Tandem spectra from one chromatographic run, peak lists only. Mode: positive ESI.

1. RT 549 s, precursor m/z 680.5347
STRONG: 353.268, 350.259
MEDIUM: 515.899, 515.398, 354.270, 350.760
WEAK: 516.898, 516.400, 387.241, 352.255, 351.761, 351.260, 231.143

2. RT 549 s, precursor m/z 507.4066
STRONG: 371.263, 342.769, 342.267
MEDIUM: 507.407, 389.269, 372.274, 343.776, 343.271, 333.252, 313.273, 239.252, 208.073, 159.052, 109.096

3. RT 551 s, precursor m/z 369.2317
STRONG: 350.759, 350.258
MEDIUM: 351.261, 331.215, 313.205, 295.195, 131.001
WEAK: 359.760, 359.262, 351.763, 332.219, 231.143, 223.051, 112.028

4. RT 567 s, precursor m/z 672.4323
STRONG: 672.433
WEAK: 670.105, 669.934, 652.660, 618.021, 536.488, 535.475, 466.976, 304.079, 184.075, 159.091

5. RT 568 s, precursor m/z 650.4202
STRONG: 650.418
WEAK: 648.416, 647.903, 647.684, 647.463, 635.947, 590.780, 580.414, 570.036, 569.742, 482.785, 333.369, 313.198, 281.162

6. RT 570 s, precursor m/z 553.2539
STRONG: 553.257
MEDIUM: 419.185
WEAK: 550.633, 544.713, 511.285, 510.724, 503.290, 464.821, 441.810, 420.188, 405.152, 353.146, 299.130, 285.106

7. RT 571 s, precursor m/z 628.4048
STRONG: 628.407
WEAK: 626.393, 625.903, 625.410, 574.689, 432.836, 422.889, 406.328, 389.062, 335.362, 313.994, 278.863, 206.138, 177.108

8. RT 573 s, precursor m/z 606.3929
STRONG: 606.393
WEAK: 603.896, 603.454, 564.461, 559.779, 534.085, 518.224, 473.526, 450.824, 438.805, 391.375, 341.280, 244.255, 137.128

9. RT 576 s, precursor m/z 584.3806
STRONG: 584.384
WEAK: 582.372, 581.877, 581.375, 573.374, 545.897, 509.426, 438.860, 437.274, 370.894, 344.883, 337.993, 332.869, 255.010

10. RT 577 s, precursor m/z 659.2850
STRONG: 659.286
WEAK: 634.604, 608.766, 587.765, 522.512, 457.183, 450.843, 392.160, 391.163, 308.260

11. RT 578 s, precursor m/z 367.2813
STRONG: 367.282
MEDIUM: 365.289, 364.276, 342.266, 300.899, 292.849, 244.147
WEAK: 365.152, 364.765, 330.220, 309.203

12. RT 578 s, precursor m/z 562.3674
STRONG: 562.369
WEAK: 560.865, 559.882, 559.395, 544.657, 543.229, 532.423, 530.186, 522.212, 519.208, 517.772, 514.235, 313.191, 177.113

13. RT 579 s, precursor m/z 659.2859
STRONG: 659.286
WEAK: 582.244, 570.321, 536.814, 484.053, 428.330, 399.177, 392.169, 391.165, 377.264, 346.084, 327.211, 252.204, 184.077

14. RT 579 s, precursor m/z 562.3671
STRONG: 562.370
MEDIUM: 559.362
WEAK: 558.911, 556.430, 531.790, 525.066, 524.027, 513.202, 512.342, 489.793, 382.271, 349.898, 283.274, 171.143

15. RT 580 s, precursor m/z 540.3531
STRONG: 540.355
MEDIUM: 507.492
WEAK: 538.352, 519.003, 512.653, 478.323, 433.933, 398.371, 395.486, 362.387, 361.241, 359.872, 336.211, 115.000

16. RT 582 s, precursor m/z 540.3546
STRONG: 540.355
WEAK: 538.640, 538.363, 537.847, 537.346, 511.002, 507.494, 500.996, 498.489, 446.811, 436.127, 396.000, 387.894, 213.036

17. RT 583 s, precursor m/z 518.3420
STRONG: 518.342
MEDIUM: 515.826, 498.493, 452.838
WEAK: 515.335, 494.212, 440.744, 383.215, 374.141, 366.875, 290.896, 256.896, 247.017, 184.079

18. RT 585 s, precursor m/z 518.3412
STRONG: 518.344
WEAK: 515.344, 476.443, 474.379, 465.215, 438.219, 409.180, 359.173, 351.831, 340.832, 327.081, 179.980, 163.018, 133.087

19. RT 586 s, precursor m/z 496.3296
STRONG: 496.331
MEDIUM: 494.814, 493.321
WEAK: 494.563, 494.317, 493.834, 474.748, 452.720, 450.812, 430.843, 414.825, 377.866, 352.879, 313.202

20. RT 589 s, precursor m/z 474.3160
STRONG: 474.316
MEDIUM: 471.794, 471.302, 313.215
WEAK: 463.548, 374.876, 362.353, 355.234, 344.886, 296.206, 222.094, 214.950, 172.111, 120.086

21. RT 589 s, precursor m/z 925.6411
STRONG: 925.644, 922.005
MEDIUM: 923.001
WEAK: 924.009, 922.208, 678.975, 633.837, 523.849, 433.938

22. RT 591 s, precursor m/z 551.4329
STRONG: 422.356, 413.346, 331.212, 313.206, 303.242
MEDIUM: 551.437, 419.187, 414.351, 413.839, 404.849, 314.205, 295.196, 294.232, 285.226

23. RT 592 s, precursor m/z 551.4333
STRONG: 413.344, 331.215, 313.202, 295.196
MEDIUM: 551.432, 422.861, 413.849, 404.337, 383.173, 349.223, 314.216, 303.816, 303.237, 296.197

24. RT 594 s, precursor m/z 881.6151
STRONG: 881.614
MEDIUM: 184.075
WEAK: 846.610, 845.623, 778.862, 629.495, 560.236, 553.253, 495.345, 466.070, 413.261, 403.684, 331.228, 146.992

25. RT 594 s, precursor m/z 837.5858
STRONG: 837.588
WEAK: 835.664, 802.129, 652.597, 517.945, 262.043, 184.073

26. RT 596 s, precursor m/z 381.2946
STRONG: 381.298
MEDIUM: 378.792, 331.219, 313.209
WEAK: 379.293, 378.830, 378.292, 373.279, 348.245, 341.238, 332.901, 323.214, 295.194, 245.155

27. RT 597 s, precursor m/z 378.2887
STRONG: 378.289
MEDIUM: 341.239, 323.224, 245.158, 223.048, 112.029
WEAK: 360.247, 359.247, 342.240, 341.282, 241.055, 149.012, 131.002, 121.032

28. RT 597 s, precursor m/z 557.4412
STRONG: 378.791, 378.290, 245.159
MEDIUM: 557.440, 415.276, 379.292, 223.051, 112.029
WEAK: 416.276, 379.790, 359.249, 341.237, 323.228, 246.162

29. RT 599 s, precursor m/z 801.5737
STRONG: 801.578, 443.270, 359.246, 341.236, 323.225
MEDIUM: 756.569, 755.567, 444.273, 397.763, 397.264, 367.253, 360.250, 342.245, 184.070

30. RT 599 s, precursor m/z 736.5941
STRONG: 381.298
MEDIUM: 557.945, 557.445, 382.301, 378.791, 378.290, 245.159
WEAK: 734.573, 559.436, 558.447, 415.282, 383.303, 379.292, 184.072

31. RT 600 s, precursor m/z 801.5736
STRONG: 443.270, 359.247, 341.237, 323.225
MEDIUM: 755.561, 444.273, 415.269, 397.265, 360.249, 342.238, 184.073
WEAK: 343.241, 324.227, 185.075

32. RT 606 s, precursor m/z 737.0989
STRONG: 381.301
MEDIUM: 557.947, 557.444, 382.302, 378.291
WEAK: 558.948, 558.448, 383.303, 379.294, 378.792, 245.159

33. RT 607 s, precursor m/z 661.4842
STRONG: 661.483
MEDIUM: 576.417
WEAK: 576.931, 523.456, 476.230, 389.294, 355.230

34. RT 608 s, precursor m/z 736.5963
STRONG: 381.301
MEDIUM: 557.947, 557.444, 382.302, 378.792, 378.290
WEAK: 558.949, 558.445, 379.293, 245.159

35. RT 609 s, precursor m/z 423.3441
STRONG: 423.342
MEDIUM: 398.268, 367.208, 359.247, 343.267, 161.030, 133.030
WEAK: 323.229, 288.920

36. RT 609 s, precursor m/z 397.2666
STRONG: 378.791, 378.290
MEDIUM: 379.295, 359.245, 341.234, 323.226, 245.157, 223.050, 131.003, 112.027
WEAK: 380.294, 342.237, 254.157, 149.014

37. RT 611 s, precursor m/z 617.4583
STRONG: 617.460
MEDIUM: 569.917, 443.270, 441.305, 341.236
WEAK: 601.184, 576.412, 569.385, 553.222, 527.223, 359.246

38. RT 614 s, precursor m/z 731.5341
STRONG: 731.533, 184.074
MEDIUM: 729.426, 551.427, 185.077
WEAK: 728.436, 704.597, 620.961, 577.504, 550.430, 544.476, 453.745, 337.266, 98.993

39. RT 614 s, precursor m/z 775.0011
STRONG: 775.002
MEDIUM: 772.499, 771.568, 599.497, 593.795, 435.397, 184.074
WEAK: 771.505, 577.530

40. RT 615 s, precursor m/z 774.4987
STRONG: 774.502, 184.075
MEDIUM: 772.525, 772.477, 771.509, 195.004
WEAK: 771.452, 605.545, 542.485, 468.257, 385.339, 264.271, 185.078, 121.102

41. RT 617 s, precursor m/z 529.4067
STRONG: 529.410
MEDIUM: 515.656, 514.986, 498.483, 474.787, 399.769, 381.260, 380.761, 371.755, 233.082
WEAK: 380.269, 371.274, 180.952, 162.946

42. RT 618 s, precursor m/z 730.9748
STRONG: 730.980, 184.074
WEAK: 728.563, 727.596, 669.483, 668.519, 573.483, 496.332, 337.267, 307.300, 186.075, 185.075, 185.041, 125.002

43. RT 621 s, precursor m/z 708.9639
STRONG: 708.963
MEDIUM: 184.075
WEAK: 707.148, 706.570, 706.476, 705.576, 672.691, 665.467, 566.546, 542.931, 371.767, 354.327, 186.079, 185.075

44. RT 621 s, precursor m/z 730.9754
STRONG: 730.975, 184.072
WEAK: 729.463, 728.552, 727.551, 726.550, 667.461, 577.523, 544.510, 451.282, 449.296, 339.301, 194.996, 185.078

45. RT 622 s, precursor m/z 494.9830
STRONG: 494.984, 493.277, 409.763, 400.840, 382.819, 364.848, 264.268, 255.894, 184.077, 172.990, 172.219

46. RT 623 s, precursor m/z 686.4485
STRONG: 686.448
WEAK: 684.665, 560.354, 546.488, 523.467, 517.854, 476.839, 376.183, 253.292, 164.005

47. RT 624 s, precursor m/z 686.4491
STRONG: 686.450
WEAK: 684.452, 684.410, 684.117, 683.947, 683.435, 550.781, 545.465, 525.489, 463.304, 454.254, 184.070, 168.069, 144.076

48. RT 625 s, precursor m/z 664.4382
STRONG: 664.437
MEDIUM: 661.477, 524.494, 523.465
WEAK: 662.433, 661.959, 554.887, 526.496, 525.498, 413.762, 305.181

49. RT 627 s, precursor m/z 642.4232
STRONG: 642.426
MEDIUM: 640.432
WEAK: 640.699, 618.895, 392.850, 300.880, 120.072

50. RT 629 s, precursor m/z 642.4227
STRONG: 642.424
WEAK: 640.835, 640.552, 639.915, 639.409, 639.273, 590.273, 471.105, 441.325, 428.202, 322.849, 172.108, 133.079, 124.085

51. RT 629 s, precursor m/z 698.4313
STRONG: 184.074
MEDIUM: 695.383, 665.937, 664.937, 664.437
WEAK: 695.517, 694.979, 665.431, 662.180, 614.421, 584.717, 358.284, 175.142, 125.003

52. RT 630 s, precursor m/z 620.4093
STRONG: 620.413
WEAK: 618.434, 618.392, 617.452, 617.393, 601.767, 372.262

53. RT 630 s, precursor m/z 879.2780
STRONG: 473.101, 471.106
MEDIUM: 475.097, 474.104, 472.108, 172.116
WEAK: 476.106, 395.150, 288.032, 286.038, 268.028, 173.121, 128.144, 116.053

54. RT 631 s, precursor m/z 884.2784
STRONG: 473.103, 471.106
MEDIUM: 475.099, 474.105, 472.107, 172.116
WEAK: 476.100, 288.035, 286.037, 270.028, 268.026, 173.119, 128.143, 116.052

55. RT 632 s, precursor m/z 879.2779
STRONG: 473.104, 471.105
MEDIUM: 474.104, 472.108, 172.116
WEAK: 476.112, 475.099, 288.035, 287.043, 286.034, 268.023, 173.121, 128.143, 116.054

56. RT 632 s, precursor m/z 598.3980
STRONG: 598.395
WEAK: 596.405, 596.348, 595.933, 472.792, 172.114

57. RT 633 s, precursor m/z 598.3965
STRONG: 598.398
WEAK: 596.779, 596.642, 596.445, 595.508, 595.384, 576.702, 574.889, 534.763, 424.839, 404.194, 221.136, 177.116, 144.072

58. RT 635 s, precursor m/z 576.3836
STRONG: 576.383
WEAK: 574.368, 573.438, 544.819, 532.757, 443.815, 416.668, 362.258, 312.878, 287.177, 245.214, 227.116, 199.132, 155.095

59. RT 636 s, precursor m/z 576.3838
STRONG: 576.385
WEAK: 574.392, 573.891, 573.438, 573.381, 568.068, 565.421, 532.781, 410.869, 325.275, 265.154, 223.064, 177.112, 133.086

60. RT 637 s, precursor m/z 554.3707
STRONG: 554.373
WEAK: 552.387, 552.367, 548.258, 531.854, 512.320, 460.270, 428.774, 239.234, 199.121, 177.107, 144.082, 133.089, 102.069

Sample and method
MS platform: maXis
Run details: method: C18 reversed-phase UPLC, maXis Q-TOF, positive ESI; clinical group: chronic periodontitis; time: day 14 (visit 2)
Title: Periodontitis
Repository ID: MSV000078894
